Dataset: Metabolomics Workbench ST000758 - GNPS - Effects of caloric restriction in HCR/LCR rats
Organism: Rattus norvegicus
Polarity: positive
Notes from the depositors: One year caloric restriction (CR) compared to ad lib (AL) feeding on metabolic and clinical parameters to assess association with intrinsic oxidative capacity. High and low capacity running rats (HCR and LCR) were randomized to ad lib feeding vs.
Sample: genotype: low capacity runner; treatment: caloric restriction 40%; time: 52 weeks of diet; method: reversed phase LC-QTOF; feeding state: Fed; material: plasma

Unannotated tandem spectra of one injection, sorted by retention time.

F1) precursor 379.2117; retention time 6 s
<peak mz="149.024" i="15"/>
<peak mz="172.943" i="17"/>
<peak mz="214.954" i="100"/>
<peak mz="232.966" i="17"/>
<peak mz="256.964" i="31"/>
<peak mz="256.998" i="8"/>
<peak mz="258.945" i="18"/>
<peak mz="258.967" i="9"/>
<peak mz="274.974" i="9"/>
<peak mz="275.009" i="11"/>

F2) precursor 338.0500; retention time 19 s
<peak mz="71.034" i="17"/>
<peak mz="88.061" i="16"/>
<peak mz="105.084" i="5"/>
<peak mz="141.060" i="4"/>
<peak mz="177.034" i="96"/>
<peak mz="179.030" i="100"/>
<peak mz="194.059" i="4"/>
<peak mz="230.036" i="8"/>
<peak mz="232.032" i="5"/>
<peak mz="285.031" i="16"/>

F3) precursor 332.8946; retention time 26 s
<peak mz="136.940" i="100"/>
<peak mz="234.917" i="69"/>
<peak mz="332.894" i="18"/>

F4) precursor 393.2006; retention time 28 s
<peak mz="112.893" i="5"/>
<peak mz="114.894" i="11"/>
<peak mz="136.939" i="13"/>
<peak mz="166.952" i="12"/>
<peak mz="176.875" i="5"/>
<peak mz="294.870" i="16"/>
<peak mz="294.929" i="39"/>
<peak mz="295.010" i="14"/>
<peak mz="295.132" i="6"/>
<peak mz="393.197" i="100"/>

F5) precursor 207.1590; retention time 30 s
<peak mz="59.053" i="13"/>
<peak mz="73.067" i="100"/>
<peak mz="75.014" i="4"/>
<peak mz="77.043" i="4"/>
<peak mz="119.083" i="6"/>
<peak mz="131.108" i="15"/>
<peak mz="137.101" i="5"/>
<peak mz="145.105" i="7"/>
<peak mz="149.101" i="9"/>
<peak mz="207.157" i="58"/>

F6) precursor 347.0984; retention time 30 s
<peak mz="120.967" i="100"/>
<peak mz="121.066" i="4"/>
<peak mz="171.117" i="2"/>
<peak mz="286.987" i="3"/>
<peak mz="287.076" i="83"/>
<peak mz="287.143" i="2"/>
<peak mz="293.189" i="6"/>
<peak mz="311.200" i="6"/>
<peak mz="329.209" i="11"/>
<peak mz="347.098" i="35"/>

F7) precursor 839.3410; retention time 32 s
<peak mz="425.136" i="46"/>
<peak mz="453.167" i="100"/>
<peak mz="839.339" i="12"/>

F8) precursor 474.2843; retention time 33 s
<peak mz="59.064" i="32"/>
<peak mz="60.062" i="4"/>
<peak mz="88.076" i="7"/>
<peak mz="88.114" i="100"/>
<peak mz="117.065" i="2"/>
<peak mz="281.131" i="3"/>
<peak mz="415.215" i="3"/>
<peak mz="457.146" i="3"/>

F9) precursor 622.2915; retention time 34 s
<peak mz="208.135" i="4"/>
<peak mz="219.172" i="26"/>
<peak mz="387.175" i="14"/>
<peak mz="404.201" i="6"/>
<peak mz="415.215" i="6"/>
<peak mz="425.137" i="4"/>
<peak mz="426.131" i="5"/>
<peak mz="453.166" i="7"/>
<peak mz="563.221" i="32"/>
<peak mz="622.292" i="100"/>

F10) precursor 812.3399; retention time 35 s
<peak mz="425.135" i="100"/>
<peak mz="426.139" i="97"/>
<peak mz="453.171" i="4"/>
<peak mz="454.170" i="4"/>

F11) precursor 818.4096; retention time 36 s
<peak mz="119.087" i="11"/>
<peak mz="135.082" i="3"/>
<peak mz="281.139" i="6"/>
<peak mz="387.180" i="24"/>
<peak mz="404.206" i="14"/>
<peak mz="415.212" i="100"/>
<peak mz="432.238" i="50"/>
<peak mz="818.407" i="21"/>

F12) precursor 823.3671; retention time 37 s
<peak mz="409.164" i="25"/>
<peak mz="437.193" i="100"/>
<peak mz="453.166" i="8"/>
<peak mz="823.361" i="25"/>

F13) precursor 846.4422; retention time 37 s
<peak mz="119.087" i="13"/>
<peak mz="135.082" i="5"/>
<peak mz="281.140" i="10"/>
<peak mz="295.118" i="3"/>
<peak mz="397.201" i="3"/>
<peak mz="415.211" i="100"/>
<peak mz="432.238" i="42"/>
<peak mz="846.439" i="15"/>

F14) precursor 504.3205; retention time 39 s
<peak mz="88.114" i="33"/>
<peak mz="89.118" i="10"/>
<peak mz="90.092" i="2"/>
<peak mz="119.088" i="8"/>
<peak mz="135.082" i="2"/>
<peak mz="353.152" i="4"/>
<peak mz="415.210" i="11"/>
<peak mz="416.227" i="4"/>
<peak mz="487.222" i="8"/>
<peak mz="504.321" i="100"/>

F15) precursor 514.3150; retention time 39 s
<peak mz="83.089" i="1"/>
<peak mz="100.114" i="16"/>
<peak mz="119.087" i="9"/>
<peak mz="135.081" i="1"/>
<peak mz="185.012" i="1"/>
<peak mz="281.137" i="2"/>
<peak mz="415.213" i="12"/>
<peak mz="453.159" i="2"/>
<peak mz="454.168" i="11"/>
<peak mz="514.316" i="100"/>

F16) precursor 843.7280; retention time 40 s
<peak mz="415.229" i="6"/>
<peak mz="427.138" i="16"/>
<peak mz="429.147" i="5"/>
<peak mz="429.298" i="8"/>
<peak mz="453.166" i="100"/>
<peak mz="454.169" i="6"/>
<peak mz="455.146" i="5"/>
<peak mz="455.176" i="24"/>
<peak mz="456.169" i="27"/>
<peak mz="457.171" i="16"/>

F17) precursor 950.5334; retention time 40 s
<peak mz="437.192" i="30"/>
<peak mz="453.166" i="22"/>
<peak mz="454.169" i="40"/>
<peak mz="516.655" i="9"/>
<peak mz="518.325" i="74"/>
<peak mz="535.173" i="6"/>
<peak mz="536.178" i="8"/>
<peak mz="536.333" i="100"/>
<peak mz="868.383" i="8"/>
<peak mz="950.542" i="22"/>

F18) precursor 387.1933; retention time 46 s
<peak mz="83.050" i="4"/>
<peak mz="175.016" i="40"/>
<peak mz="227.048" i="4"/>
<peak mz="231.078" i="5"/>
<peak mz="275.070" i="11"/>
<peak mz="313.120" i="8"/>
<peak mz="314.122" i="28"/>
<peak mz="331.131" i="100"/>
<peak mz="370.186" i="37"/>
<peak mz="387.194" i="99"/>

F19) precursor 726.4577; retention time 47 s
<peak mz="119.087" i="14"/>
<peak mz="135.081" i="4"/>
<peak mz="277.218" i="5"/>
<peak mz="281.138" i="7"/>
<peak mz="295.229" i="12"/>
<peak mz="397.202" i="3"/>
<peak mz="415.211" i="100"/>
<peak mz="432.237" i="30"/>
<peak mz="454.166" i="2"/>
<peak mz="726.452" i="7"/>

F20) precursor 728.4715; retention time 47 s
<peak mz="119.086" i="11"/>
<peak mz="135.081" i="3"/>
<peak mz="281.140" i="6"/>
<peak mz="397.203" i="2"/>
<peak mz="415.212" i="100"/>
<peak mz="416.216" i="2"/>
<peak mz="417.219" i="4"/>
<peak mz="432.240" i="29"/>

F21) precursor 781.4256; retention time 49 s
<peak mz="367.221" i="18"/>
<peak mz="367.243" i="3"/>
<peak mz="415.205" i="3"/>
<peak mz="416.218" i="2"/>
<peak mz="435.816" i="2"/>
<peak mz="437.193" i="100"/>
<peak mz="453.163" i="7"/>
<peak mz="781.423" i="21"/>

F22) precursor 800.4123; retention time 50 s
<peak mz="119.086" i="10"/>
<peak mz="281.139" i="6"/>
<peak mz="313.120" i="12"/>
<peak mz="369.181" i="65"/>
<peak mz="386.209" i="29"/>
<peak mz="415.210" i="100"/>
<peak mz="432.238" i="30"/>
<peak mz="453.166" i="5"/>
<peak mz="454.168" i="5"/>
<peak mz="800.411" i="22"/>

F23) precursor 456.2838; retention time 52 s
<peak mz="59.063" i="7"/>
<peak mz="88.113" i="45"/>
<peak mz="230.247" i="3"/>
<peak mz="396.216" i="3"/>
<peak mz="421.338" i="5"/>
<peak mz="439.248" i="3"/>
<peak mz="439.327" i="7"/>
<peak mz="454.706" i="5"/>
<peak mz="456.285" i="100"/>

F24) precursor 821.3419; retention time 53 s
<peak mz="407.136" i="13"/>
<peak mz="407.182" i="31"/>
<peak mz="437.193" i="44"/>
<peak mz="453.166" i="100"/>

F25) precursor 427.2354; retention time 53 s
<peak mz="59.062" i="23"/>
<peak mz="175.020" i="2"/>
<peak mz="284.182" i="5"/>
<peak mz="324.321" i="3"/>
<peak mz="349.213" i="5"/>
<peak mz="367.218" i="2"/>
<peak mz="367.252" i="3"/>
<peak mz="409.313" i="2"/>
<peak mz="410.316" i="9"/>
<peak mz="427.232" i="100"/>

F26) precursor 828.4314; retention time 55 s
<peak mz="119.086" i="17"/>
<peak mz="207.099" i="3"/>
<peak mz="247.132" i="3"/>
<peak mz="263.129" i="15"/>
<peak mz="397.201" i="87"/>
<peak mz="414.228" i="100"/>
<peak mz="415.212" i="34"/>
<peak mz="432.237" i="14"/>
<peak mz="460.272" i="6"/>
<peak mz="828.437" i="24"/>

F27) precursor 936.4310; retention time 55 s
<peak mz="119.086" i="4"/>
<peak mz="281.138" i="3"/>
<peak mz="393.084" i="3"/>
<peak mz="415.212" i="48"/>
<peak mz="432.238" i="17"/>
<peak mz="449.147" i="21"/>
<peak mz="505.212" i="4"/>
<peak mz="522.241" i="10"/>
<peak mz="616.177" i="100"/>
<peak mz="936.433" i="42"/>

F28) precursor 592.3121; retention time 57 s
<peak mz="88.113" i="30"/>
<peak mz="184.072" i="1"/>
<peak mz="393.089" i="1"/>
<peak mz="495.375" i="3"/>
<peak mz="495.399" i="2"/>
<peak mz="512.416" i="20"/>
<peak mz="574.395" i="1"/>
<peak mz="575.248" i="2"/>
<peak mz="575.276" i="3"/>
<peak mz="592.314" i="100"/>

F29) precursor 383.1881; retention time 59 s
<peak mz="133.065" i="20"/>
<peak mz="133.083" i="16"/>
<peak mz="157.099" i="25"/>
<peak mz="249.108" i="17"/>
<peak mz="281.135" i="15"/>
<peak mz="322.987" i="53"/>
<peak mz="323.234" i="21"/>
<peak mz="365.190" i="17"/>
<peak mz="366.290" i="72"/>
<peak mz="383.183" i="100"/>

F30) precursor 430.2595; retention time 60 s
<peak mz="88.113" i="100"/>
<peak mz="119.088" i="8"/>
<peak mz="133.065" i="31"/>
<peak mz="251.126" i="14"/>
<peak mz="279.125" i="25"/>
<peak mz="370.195" i="6"/>
<peak mz="395.183" i="6"/>
<peak mz="413.194" i="29"/>
<peak mz="413.319" i="4"/>
<peak mz="430.261" i="45"/>

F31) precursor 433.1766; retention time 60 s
<peak mz="119.086" i="35"/>
<peak mz="120.088" i="14"/>
<peak mz="133.064" i="6"/>
<peak mz="135.080" i="13"/>
<peak mz="136.083" i="8"/>
<peak mz="281.139" i="9"/>
<peak mz="282.141" i="14"/>
<peak mz="415.215" i="5"/>
<peak mz="416.213" i="100"/>
<peak mz="433.172" i="8"/>

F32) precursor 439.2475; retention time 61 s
<peak mz="111.047" i="11"/>
<peak mz="119.086" i="98"/>
<peak mz="133.064" i="17"/>
<peak mz="214.952" i="19"/>
<peak mz="239.150" i="11"/>
<peak mz="256.961" i="17"/>
<peak mz="258.941" i="9"/>
<peak mz="261.110" i="54"/>
<peak mz="368.304" i="10"/>
<peak mz="439.244" i="100"/>

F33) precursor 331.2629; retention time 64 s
<peak mz="91.055" i="81"/>
<peak mz="92.059" i="40"/>
<peak mz="131.085" i="5"/>
<peak mz="149.023" i="100"/>
<peak mz="150.026" i="50"/>
<peak mz="205.085" i="23"/>
<peak mz="206.089" i="31"/>
<peak mz="295.229" i="6"/>
<peak mz="314.146" i="95"/>
<peak mz="331.261" i="74"/>

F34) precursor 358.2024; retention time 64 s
<peak mz="149.021" i="7"/>
<peak mz="173.134" i="11"/>
<peak mz="229.045" i="9"/>
<peak mz="256.965" i="27"/>
<peak mz="274.972" i="13"/>
<peak mz="309.206" i="14"/>
<peak mz="313.147" i="17"/>
<peak mz="341.094" i="100"/>
<peak mz="341.178" i="8"/>
<peak mz="358.201" i="14"/>

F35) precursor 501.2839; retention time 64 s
<peak mz="59.063" i="33"/>
<peak mz="119.088" i="5"/>
<peak mz="274.273" i="60"/>
<peak mz="360.271" i="18"/>
<peak mz="440.962" i="10"/>
<peak mz="441.125" i="61"/>
<peak mz="441.196" i="20"/>
<peak mz="445.156" i="20"/>
<peak mz="483.264" i="5"/>
<peak mz="501.282" i="100"/>

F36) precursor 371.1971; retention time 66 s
<peak mz="59.063" i="88"/>
<peak mz="129.058" i="9"/>
<peak mz="133.062" i="7"/>
<peak mz="157.101" i="15"/>
<peak mz="185.128" i="7"/>
<peak mz="266.999" i="6"/>
<peak mz="268.261" i="100"/>
<peak mz="353.236" i="11"/>
<peak mz="354.171" i="5"/>
<peak mz="371.196" i="36"/>

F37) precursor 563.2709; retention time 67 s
<peak mz="59.065" i="14"/>
<peak mz="177.107" i="8"/>
<peak mz="267.176" i="7"/>
<peak mz="268.166" i="7"/>
<peak mz="337.263" i="6"/>
<peak mz="466.387" i="37"/>
<peak mz="483.409" i="49"/>
<peak mz="483.426" i="17"/>
<peak mz="504.249" i="6"/>
<peak mz="563.263" i="100"/>

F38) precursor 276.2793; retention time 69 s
<peak mz="88.077" i="1"/>
<peak mz="185.120" i="2"/>
<peak mz="217.157" i="1"/>
<peak mz="228.138" i="1"/>
<peak mz="242.154" i="8"/>
<peak mz="243.161" i="3"/>
<peak mz="258.184" i="31"/>
<peak mz="258.270" i="6"/>
<peak mz="259.194" i="3"/>
<peak mz="276.280" i="100"/>

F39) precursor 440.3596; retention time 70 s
<peak mz="89.060" i="14"/>
<peak mz="133.088" i="11"/>
<peak mz="177.110" i="10"/>
<peak mz="221.134" i="5"/>
<peak mz="229.218" i="6"/>
<peak mz="283.171" i="34"/>
<peak mz="405.293" i="4"/>
<peak mz="423.221" i="7"/>
<peak mz="423.332" i="94"/>
<peak mz="440.355" i="100"/>

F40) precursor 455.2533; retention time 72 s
<peak mz="59.063" i="48"/>
<peak mz="59.091" i="1"/>
<peak mz="110.108" i="2"/>
<peak mz="438.355" i="7"/>
<peak mz="455.250" i="100"/>

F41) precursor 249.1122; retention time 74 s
<peak mz="69.034" i="6"/>
<peak mz="79.055" i="3"/>
<peak mz="91.053" i="2"/>
<peak mz="99.040" i="5"/>
<peak mz="105.072" i="13"/>
<peak mz="107.087" i="3"/>
<peak mz="133.065" i="100"/>
<peak mz="219.118" i="6"/>
<peak mz="231.107" i="7"/>
<peak mz="249.111" i="30"/>

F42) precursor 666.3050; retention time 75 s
<peak mz="104.107" i="3"/>
<peak mz="184.072" i="5"/>
<peak mz="367.194" i="10"/>
<peak mz="503.194" i="4"/>
<peak mz="520.338" i="12"/>
<peak mz="547.204" i="4"/>
<peak mz="550.259" i="10"/>
<peak mz="604.244" i="2"/>
<peak mz="606.282" i="35"/>
<peak mz="666.304" i="100"/>

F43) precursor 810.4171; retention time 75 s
<peak mz="133.086" i="11"/>
<peak mz="263.129" i="17"/>
<peak mz="291.230" i="11"/>
<peak mz="397.201" i="100"/>
<peak mz="520.339" i="17"/>
<peak mz="558.296" i="18"/>
<peak mz="568.324" i="11"/>
<peak mz="616.173" i="28"/>
<peak mz="793.526" i="41"/>
<peak mz="793.563" i="9"/>

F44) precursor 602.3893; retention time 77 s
<peak mz="104.107" i="3"/>
<peak mz="184.072" i="12"/>
<peak mz="526.328" i="5"/>
<peak mz="544.339" i="100"/>
<peak mz="602.389" i="9"/>

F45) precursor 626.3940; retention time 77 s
<peak mz="104.106" i="6"/>
<peak mz="184.073" i="11"/>
<peak mz="327.217" i="3"/>
<peak mz="510.280" i="5"/>
<peak mz="550.330" i="4"/>
<peak mz="566.308" i="4"/>
<peak mz="568.339" i="100"/>
<peak mz="591.463" i="2"/>
<peak mz="626.393" i="11"/>

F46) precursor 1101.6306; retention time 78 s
<peak mz="523.222" i="1"/>
<peak mz="543.319" i="1"/>
<peak mz="544.340" i="2"/>
<peak mz="558.294" i="14"/>
<peak mz="568.336" i="1"/>
<peak mz="582.296" i="14"/>
<peak mz="1088.672" i="3"/>
<peak mz="1095.645" i="1"/>
<peak mz="1098.111" i="1"/>
<peak mz="1101.627" i="100"/>

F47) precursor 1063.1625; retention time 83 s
<peak mz="184.073" i="2"/>
<peak mz="502.328" i="1"/>
<peak mz="520.337" i="17"/>
<peak mz="542.322" i="3"/>
<peak mz="543.327" i="2"/>
<peak mz="544.338" i="16"/>
<peak mz="647.437" i="1"/>
<peak mz="1039.664" i="2"/>
<peak mz="1061.653" i="2"/>
<peak mz="1063.160" i="100"/>

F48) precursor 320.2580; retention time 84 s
<peak mz="95.083" i="15"/>
<peak mz="98.974" i="62"/>
<peak mz="117.071" i="33"/>
<peak mz="123.120" i="25"/>
<peak mz="129.072" i="17"/>
<peak mz="158.997" i="100"/>
<peak mz="159.032" i="38"/>
<peak mz="159.114" i="52"/>
<peak mz="219.017" i="22"/>
<peak mz="303.229" i="66"/>

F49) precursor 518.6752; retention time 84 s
<peak mz="86.097" i="2"/>
<peak mz="146.981" i="25"/>
<peak mz="184.073" i="2"/>
<peak mz="257.246" i="2"/>
<peak mz="313.273" i="43"/>
<peak mz="335.256" i="3"/>
<peak mz="459.246" i="100"/>
<peak mz="516.671" i="2"/>

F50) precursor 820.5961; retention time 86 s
<peak mz="133.086" i="2"/>
<peak mz="177.111" i="1"/>
<peak mz="459.247" i="4"/>
<peak mz="518.321" i="33"/>
<peak mz="542.319" i="8"/>
<peak mz="635.383" i="10"/>
<peak mz="803.568" i="1"/>
<peak mz="820.597" i="100"/>

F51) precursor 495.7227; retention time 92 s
<peak mz="86.098" i="3"/>
<peak mz="104.107" i="10"/>
<peak mz="124.999" i="4"/>
<peak mz="184.073" i="100"/>
<peak mz="313.272" i="3"/>
<peak mz="478.326" i="23"/>

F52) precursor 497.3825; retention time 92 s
<peak mz="86.097" i="5"/>
<peak mz="104.108" i="18"/>
<peak mz="105.111" i="6"/>
<peak mz="125.000" i="8"/>
<peak mz="184.073" i="100"/>
<peak mz="185.076" i="41"/>
<peak mz="314.276" i="6"/>
<peak mz="420.258" i="2"/>
<peak mz="479.331" i="41"/>
<peak mz="495.747" i="5"/>

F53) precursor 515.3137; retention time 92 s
<peak mz="104.107" i="9"/>
<peak mz="162.945" i="2"/>
<peak mz="240.100" i="3"/>
<peak mz="313.274" i="5"/>
<peak mz="419.182" i="2"/>
<peak mz="431.187" i="3"/>
<peak mz="478.257" i="3"/>
<peak mz="478.327" i="12"/>
<peak mz="485.775" i="6"/>
<peak mz="515.312" i="100"/>

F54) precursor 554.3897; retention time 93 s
<peak mz="104.107" i="3"/>
<peak mz="184.073" i="17"/>
<peak mz="478.328" i="6"/>
<peak mz="496.339" i="100"/>
<peak mz="554.390" i="11"/>

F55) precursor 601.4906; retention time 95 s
<peak mz="89.059" i="16"/>
<peak mz="133.084" i="30"/>
<peak mz="134.087" i="8"/>
<peak mz="177.110" i="16"/>
<peak mz="178.114" i="6"/>
<peak mz="221.136" i="7"/>
<peak mz="415.252" i="74"/>
<peak mz="416.256" i="100"/>
<peak mz="584.446" i="20"/>
<peak mz="599.555" i="6"/>

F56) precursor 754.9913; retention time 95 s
<peak mz="104.106" i="8"/>
<peak mz="184.072" i="10"/>
<peak mz="459.248" i="18"/>
<peak mz="478.334" i="12"/>
<peak mz="496.338" i="73"/>
<peak mz="497.336" i="2"/>
<peak mz="507.322" i="2"/>
<peak mz="518.320" i="92"/>
<peak mz="519.322" i="3"/>
<peak mz="754.989" i="100"/>

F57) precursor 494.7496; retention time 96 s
<peak mz="104.107" i="49"/>
<peak mz="125.001" i="24"/>
<peak mz="166.059" i="41"/>
<peak mz="184.073" i="100"/>
<peak mz="477.245" i="12"/>
<peak mz="478.314" i="47"/>

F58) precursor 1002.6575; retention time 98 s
<peak mz="104.108" i="1"/>
<peak mz="184.073" i="1"/>
<peak mz="496.340" i="6"/>
<peak mz="510.346" i="1"/>
<peak mz="518.323" i="4"/>
<peak mz="754.986" i="1"/>
<peak mz="910.539" i="1"/>
<peak mz="924.556" i="1"/>
<peak mz="991.669" i="15"/>
<peak mz="1002.655" i="100"/>

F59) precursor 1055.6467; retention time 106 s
<peak mz="504.345" i="7"/>
<peak mz="522.355" i="100"/>
<peak mz="523.358" i="79"/>
<peak mz="534.292" i="30"/>
<peak mz="544.337" i="10"/>
<peak mz="560.310" i="38"/>
<peak mz="1043.686" i="8"/>
<peak mz="1043.714" i="10"/>
<peak mz="1044.722" i="13"/>
<peak mz="1045.718" i="15"/>

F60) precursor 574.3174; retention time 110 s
<peak mz="119.085" i="30"/>
<peak mz="184.073" i="13"/>
<peak mz="275.147" i="9"/>
<peak mz="415.202" i="6"/>
<peak mz="421.204" i="30"/>
<peak mz="423.231" i="9"/>
<peak mz="433.779" i="7"/>
<peak mz="539.295" i="6"/>
<peak mz="557.290" i="100"/>
<peak mz="574.320" i="57"/>

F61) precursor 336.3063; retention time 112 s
<peak mz="89.061" i="24"/>
<peak mz="133.086" i="9"/>
<peak mz="151.096" i="100"/>
<peak mz="319.285" i="36"/>

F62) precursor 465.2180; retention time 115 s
<peak mz="119.085" i="9"/>
<peak mz="197.073" i="12"/>
<peak mz="220.124" i="28"/>
<peak mz="223.147" i="10"/>
<peak mz="235.147" i="100"/>
<peak mz="237.163" i="27"/>
<peak mz="281.109" i="9"/>
<peak mz="313.135" i="11"/>
<peak mz="331.145" i="60"/>
<peak mz="465.223" i="25"/>

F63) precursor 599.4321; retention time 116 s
<peak mz="319.195" i="100"/>
<peak mz="337.205" i="23"/>
<peak mz="470.226" i="2"/>
<peak mz="526.294" i="3"/>
<peak mz="599.435" i="66"/>

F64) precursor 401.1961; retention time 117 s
<peak mz="175.103" i="2"/>
<peak mz="184.073" i="3"/>
<peak mz="261.160" i="9"/>
<peak mz="289.068" i="5"/>
<peak mz="341.195" i="2"/>
<peak mz="343.300" i="3"/>
<peak mz="348.313" i="2"/>
<peak mz="365.320" i="3"/>
<peak mz="384.272" i="2"/>
<peak mz="401.197" i="100"/>

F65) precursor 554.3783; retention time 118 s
<peak mz="104.108" i="4"/>
<peak mz="184.072" i="8"/>
<peak mz="223.063" i="4"/>
<peak mz="355.070" i="9"/>
<peak mz="371.102" i="12"/>
<peak mz="451.213" i="4"/>
<peak mz="457.146" i="5"/>
<peak mz="495.303" i="30"/>
<peak mz="496.339" i="41"/>
<peak mz="554.378" i="100"/>

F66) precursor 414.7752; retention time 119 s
<peak mz="85.032" i="7"/>
<peak mz="104.105" i="8"/>
<peak mz="112.990" i="22"/>
<peak mz="166.061" i="8"/>
<peak mz="184.072" i="40"/>
<peak mz="240.103" i="10"/>
<peak mz="296.054" i="9"/>
<peak mz="309.210" i="28"/>
<peak mz="327.226" i="16"/>
<peak mz="414.774" i="100"/>

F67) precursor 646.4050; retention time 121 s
<peak mz="86.095" i="1"/>
<peak mz="104.106" i="2"/>
<peak mz="184.073" i="23"/>
<peak mz="347.222" i="2"/>
<peak mz="478.322" i="1"/>
<peak mz="510.362" i="1"/>
<peak mz="548.317" i="1"/>
<peak mz="586.295" i="8"/>
<peak mz="608.315" i="1"/>
<peak mz="646.405" i="100"/>

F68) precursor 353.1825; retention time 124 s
<peak mz="55.056" i="3"/>
<peak mz="83.051" i="10"/>
<peak mz="95.087" i="2"/>
<peak mz="147.079" i="2"/>
<peak mz="147.117" i="5"/>
<peak mz="318.287" i="2"/>
<peak mz="319.303" i="3"/>
<peak mz="336.296" i="24"/>
<peak mz="336.328" i="5"/>
<peak mz="353.188" i="100"/>

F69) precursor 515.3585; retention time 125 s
<peak mz="86.099" i="4"/>
<peak mz="321.029" i="25"/>
<peak mz="332.303" i="5"/>
<peak mz="377.084" i="8"/>
<peak mz="412.278" i="28"/>
<peak mz="433.150" i="16"/>
<peak mz="455.306" i="11"/>
<peak mz="456.290" i="49"/>
<peak mz="456.310" i="100"/>
<peak mz="479.311" i="9"/>

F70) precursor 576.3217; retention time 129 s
<peak mz="88.114" i="25"/>
<peak mz="119.086" i="9"/>
<peak mz="133.065" i="2"/>
<peak mz="263.128" i="3"/>
<peak mz="307.117" i="1"/>
<peak mz="397.200" i="4"/>
<peak mz="411.182" i="2"/>
<peak mz="520.338" i="1"/>
<peak mz="531.273" i="23"/>
<peak mz="576.323" i="100"/>

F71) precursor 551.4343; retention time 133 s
<peak mz="119.085" i="16"/>
<peak mz="120.089" i="11"/>
<peak mz="295.193" i="44"/>
<peak mz="313.205" i="24"/>
<peak mz="331.221" i="3"/>
<peak mz="400.212" i="3"/>
<peak mz="414.184" i="4"/>
<peak mz="533.283" i="3"/>
<peak mz="534.280" i="100"/>
<peak mz="551.434" i="41"/>

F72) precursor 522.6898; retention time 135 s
<peak mz="86.098" i="4"/>
<peak mz="104.109" i="17"/>
<peak mz="125.000" i="5"/>
<peak mz="184.072" i="100"/>
<peak mz="339.291" i="13"/>
<peak mz="504.343" i="50"/>

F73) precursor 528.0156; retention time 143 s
<peak mz="104.108" i="27"/>
<peak mz="184.074" i="88"/>
<peak mz="185.078" i="32"/>
<peak mz="186.079" i="37"/>
<peak mz="341.303" i="29"/>
<peak mz="471.309" i="34"/>
<peak mz="506.359" i="26"/>
<peak mz="509.373" i="28"/>
<peak mz="524.371" i="100"/>
<peak mz="525.375" i="58"/>

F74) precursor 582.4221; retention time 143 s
<peak mz="104.108" i="2"/>
<peak mz="184.073" i="11"/>
<peak mz="506.358" i="7"/>
<peak mz="524.369" i="100"/>
<peak mz="582.421" i="10"/>

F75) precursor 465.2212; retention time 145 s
<peak mz="220.127" i="45"/>
<peak mz="223.147" i="21"/>
<peak mz="225.070" i="8"/>
<peak mz="235.148" i="100"/>
<peak mz="237.163" i="25"/>
<peak mz="281.106" i="11"/>
<peak mz="313.135" i="8"/>
<peak mz="331.146" i="89"/>
<peak mz="447.347" i="16"/>
<peak mz="465.221" i="16"/>

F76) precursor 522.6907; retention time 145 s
<peak mz="86.098" i="5"/>
<peak mz="104.109" i="19"/>
<peak mz="125.000" i="6"/>
<peak mz="166.064" i="6"/>
<peak mz="184.073" i="100"/>
<peak mz="238.072" i="6"/>
<peak mz="492.310" i="7"/>
<peak mz="500.801" i="6"/>
<peak mz="504.347" i="29"/>
<peak mz="506.354" i="9"/>

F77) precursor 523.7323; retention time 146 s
<peak mz="86.097" i="4"/>
<peak mz="104.108" i="23"/>
<peak mz="124.999" i="6"/>
<peak mz="184.073" i="100"/>
<peak mz="258.110" i="3"/>
<peak mz="341.304" i="7"/>
<peak mz="447.286" i="3"/>
<peak mz="506.359" i="46"/>

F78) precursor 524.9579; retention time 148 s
<peak mz="86.098" i="6"/>
<peak mz="104.109" i="25"/>
<peak mz="125.001" i="9"/>
<peak mz="166.063" i="2"/>
<peak mz="184.074" i="100"/>
<peak mz="185.077" i="7"/>
<peak mz="258.109" i="3"/>
<peak mz="341.305" i="6"/>
<peak mz="506.360" i="31"/>
<peak mz="507.363" i="14"/>

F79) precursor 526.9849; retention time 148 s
<peak mz="86.096" i="7"/>
<peak mz="104.109" i="33"/>
<peak mz="105.111" i="9"/>
<peak mz="125.001" i="11"/>
<peak mz="184.074" i="100"/>
<peak mz="185.076" i="46"/>
<peak mz="186.078" i="40"/>
<peak mz="343.309" i="6"/>
<peak mz="508.365" i="47"/>
<peak mz="509.371" i="16"/>

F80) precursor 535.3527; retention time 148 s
<peak mz="104.108" i="10"/>
<peak mz="184.072" i="11"/>
<peak mz="341.307" i="6"/>
<peak mz="487.277" i="25"/>
<peak mz="490.309" i="9"/>
<peak mz="506.359" i="31"/>
<peak mz="508.315" i="4"/>
<peak mz="524.368" i="63"/>
<peak mz="526.344" i="8"/>
<peak mz="535.354" i="100"/>

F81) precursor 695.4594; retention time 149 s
<peak mz="104.108" i="9"/>
<peak mz="184.073" i="6"/>
<peak mz="262.081" i="8"/>
<peak mz="412.199" i="7"/>
<peak mz="524.377" i="9"/>
<peak mz="554.335" i="100"/>
<peak mz="580.518" i="7"/>
<peak mz="635.195" i="10"/>
<peak mz="664.270" i="6"/>
<peak mz="695.460" i="36"/>

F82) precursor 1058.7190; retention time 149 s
<peak mz="524.369" i="5"/>
<peak mz="525.376" i="1"/>
<peak mz="526.377" i="1"/>
<peak mz="538.385" i="1"/>
<peak mz="546.356" i="1"/>
<peak mz="797.050" i="1"/>
<peak mz="1047.731" i="11"/>
<peak mz="1048.746" i="1"/>
<peak mz="1049.734" i="1"/>
<peak mz="1058.717" i="100"/>

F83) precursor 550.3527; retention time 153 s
<peak mz="86.098" i="4"/>
<peak mz="104.108" i="24"/>
<peak mz="125.000" i="5"/>
<peak mz="184.074" i="100"/>
<peak mz="258.110" i="3"/>
<peak mz="367.321" i="5"/>
<peak mz="473.302" i="3"/>
<peak mz="532.377" i="56"/>
<peak mz="533.278" i="5"/>
<peak mz="548.625" i="6"/>

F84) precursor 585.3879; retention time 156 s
<peak mz="163.112" i="1"/>
<peak mz="204.147" i="1"/>
<peak mz="219.174" i="45"/>
<peak mz="220.178" i="57"/>
<peak mz="221.181" i="20"/>
<peak mz="567.360" i="2"/>
<peak mz="568.472" i="2"/>
<peak mz="585.388" i="100"/>

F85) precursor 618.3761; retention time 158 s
<peak mz="88.113" i="38"/>
<peak mz="159.116" i="1"/>
<peak mz="184.070" i="2"/>
<peak mz="531.281" i="9"/>
<peak mz="559.171" i="8"/>
<peak mz="614.420" i="4"/>
<peak mz="618.375" i="100"/>

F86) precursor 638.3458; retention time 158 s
<peak mz="337.023" i="8"/>
<peak mz="338.028" i="4"/>
<peak mz="393.087" i="7"/>
<peak mz="394.090" i="6"/>
<peak mz="470.121" i="4"/>
<peak mz="525.179" i="11"/>
<peak mz="526.183" i="28"/>
<peak mz="581.241" i="18"/>
<peak mz="582.245" i="100"/>
<peak mz="621.309" i="6"/>

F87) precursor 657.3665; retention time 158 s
<peak mz="527.183" i="4"/>
<peak mz="528.186" i="5"/>
<peak mz="582.245" i="2"/>
<peak mz="583.246" i="10"/>
<peak mz="584.250" i="30"/>
<peak mz="637.305" i="5"/>
<peak mz="638.305" i="4"/>
<peak mz="639.308" i="3"/>
<peak mz="640.312" i="100"/>

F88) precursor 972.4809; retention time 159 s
<peak mz="525.177" i="3"/>
<peak mz="581.240" i="18"/>
<peak mz="637.300" i="100"/>
<peak mz="638.307" i="6"/>
<peak mz="654.329" i="34"/>
<peak mz="972.477" i="19"/>

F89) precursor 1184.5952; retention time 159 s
<peak mz="119.086" i="2"/>
<peak mz="397.200" i="5"/>
<peak mz="411.180" i="3"/>
<peak mz="531.272" i="100"/>
<peak mz="548.298" i="13"/>
<peak mz="637.302" i="6"/>
<peak mz="1184.593" i="41"/>

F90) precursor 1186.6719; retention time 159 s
<peak mz="398.207" i="5"/>
<peak mz="531.271" i="69"/>
<peak mz="532.275" i="100"/>
<peak mz="533.278" i="55"/>
<peak mz="548.300" i="7"/>
<peak mz="549.301" i="10"/>
<peak mz="550.308" i="7"/>
<peak mz="550.383" i="40"/>
<peak mz="637.307" i="5"/>
<peak mz="638.302" i="5"/>

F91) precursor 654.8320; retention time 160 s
<peak mz="337.024" i="10"/>
<peak mz="393.086" i="11"/>
<peak mz="469.116" i="7"/>
<peak mz="525.178" i="28"/>
<peak mz="526.182" i="5"/>
<peak mz="581.240" i="78"/>
<peak mz="582.246" i="20"/>
<peak mz="635.260" i="2"/>
<peak mz="637.301" i="100"/>
<peak mz="638.308" i="55"/>

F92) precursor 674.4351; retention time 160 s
<peak mz="184.073" i="20"/>
<peak mz="337.025" i="3"/>
<peak mz="393.086" i="3"/>
<peak mz="469.113" i="4"/>
<peak mz="525.178" i="8"/>
<peak mz="581.240" i="10"/>
<peak mz="582.244" i="5"/>
<peak mz="614.183" i="7"/>
<peak mz="637.307" i="7"/>
<peak mz="674.436" i="100"/>

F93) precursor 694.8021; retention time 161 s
<peak mz="59.063" i="12"/>
<peak mz="525.179" i="10"/>
<peak mz="579.527" i="17"/>
<peak mz="581.244" i="40"/>
<peak mz="637.302" i="100"/>
<peak mz="656.280" i="26"/>
<peak mz="665.289" i="10"/>
<peak mz="677.397" i="9"/>
<peak mz="686.287" i="43"/>
<peak mz="694.799" i="81"/>

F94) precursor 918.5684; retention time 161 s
<peak mz="282.280" i="3"/>
<peak mz="525.175" i="4"/>
<peak mz="581.240" i="27"/>
<peak mz="599.807" i="2"/>
<peak mz="600.319" i="6"/>
<peak mz="637.302" i="100"/>
<peak mz="918.574" i="84"/>

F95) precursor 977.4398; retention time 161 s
<peak mz="581.246" i="3"/>
<peak mz="637.299" i="5"/>
<peak mz="638.309" i="7"/>
<peak mz="639.333" i="2"/>
<peak mz="640.297" i="2"/>
<peak mz="659.286" i="100"/>
<peak mz="660.285" i="10"/>
<peak mz="661.289" i="4"/>
<peak mz="677.285" i="3"/>
<peak mz="977.434" i="97"/>

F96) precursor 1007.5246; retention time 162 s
<peak mz="88.113" i="4"/>
<peak mz="354.335" i="8"/>
<peak mz="581.238" i="14"/>
<peak mz="637.302" i="100"/>
<peak mz="638.306" i="8"/>
<peak mz="654.324" i="22"/>
<peak mz="724.406" i="62"/>
<peak mz="945.524" i="4"/>
<peak mz="947.510" i="19"/>
<peak mz="1007.521" i="14"/>

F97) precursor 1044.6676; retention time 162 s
<peak mz="195.123" i="21"/>
<peak mz="391.341" i="49"/>
<peak mz="408.366" i="100"/>
<peak mz="581.242" i="7"/>
<peak mz="637.304" i="54"/>
<peak mz="654.328" i="21"/>
<peak mz="974.928" i="24"/>
<peak mz="975.935" i="8"/>
<peak mz="984.522" i="16"/>
<peak mz="1044.664" i="12"/>

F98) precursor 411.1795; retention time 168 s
<peak mz="59.062" i="9"/>
<peak mz="115.077" i="3"/>
<peak mz="133.065" i="78"/>
<peak mz="139.088" i="7"/>
<peak mz="149.025" i="41"/>
<peak mz="150.024" i="20"/>
<peak mz="175.020" i="8"/>
<peak mz="355.200" i="54"/>
<peak mz="393.310" i="8"/>
<peak mz="411.178" i="100"/>

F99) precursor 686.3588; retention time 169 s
<peak mz="184.074" i="6"/>
<peak mz="369.178" i="5"/>
<peak mz="557.201" i="3"/>
<peak mz="613.267" i="15"/>
<peak mz="669.329" i="100"/>
<peak mz="686.354" i="19"/>

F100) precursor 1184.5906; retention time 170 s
<peak mz="119.086" i="3"/>
<peak mz="263.124" i="2"/>
<peak mz="397.199" i="4"/>
<peak mz="531.271" i="100"/>
<peak mz="548.301" i="4"/>
<peak mz="581.238" i="3"/>
<peak mz="637.304" i="30"/>
<peak mz="654.326" i="12"/>
<peak mz="1184.594" i="54"/>
